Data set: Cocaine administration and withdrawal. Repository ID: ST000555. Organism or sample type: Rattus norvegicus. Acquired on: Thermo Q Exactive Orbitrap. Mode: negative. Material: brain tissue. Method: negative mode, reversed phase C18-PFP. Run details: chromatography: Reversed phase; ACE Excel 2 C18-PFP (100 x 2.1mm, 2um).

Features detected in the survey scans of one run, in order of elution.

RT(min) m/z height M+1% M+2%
1.30 215.2 7.7e3 20 -
1.30 275.2 6.0e3 - -
1.30 233.1 5.6e3 - -
1.31 398.2 2.0e4 - -
1.31 137.0 7.1e3 - -
1.32 273.1 2.5e4 - -
1.33 656.2 3.1e4 21 3
1.33 370.2 1.4e4 18 14
1.33 473.0 9.3e3 26 -
1.33 385.2 4.3e4 21 -
1.33 515.0 1.1e4 26 -
1.33 802.9 9.7e3 24 15
1.33 739.1 8.3e3 33 -
1.34 344.2 3.8e4 15 -
1.34 760.3 9.0e3 29 -
1.34 560.2 5.7e3 33 -
1.34 623.0 5.5e3 - -
1.35 224.1 2.0e4 - -
1.35 503.0 9.9e3 - -
1.35 859.1 8.5e3 40 -
1.35 148.1 7.7e3 - -
1.35 581.3 6.1e3 31 20
1.36 188.1 1.5e4 - -
1.36 266.1 9.6e3 27 -
1.36 399.1 8.8e3 - -
1.37 274.1 2.8e4 14 -
1.37 401.2 2.5e4 25 7
1.37 922.3 1.6e4 - -
1.37 358.2 1.6e4 30 -
1.37 661.8 1.5e4 21 -
1.37 340.2 8.9e3 - -
1.37 966.3 7.1e3 - -
1.38 194.1 5.1e4 13 7
1.38 433.3 1.0e4 - -
1.38 481.1 9.6e3 44 -
1.38 512.4 6.8e3 - -
1.38 352.1 6.2e3 - -
1.39 289.0 4.4e4 26 8
1.39 384.3 6.8e3 - -
1.39 573.9 5.9e3 - -
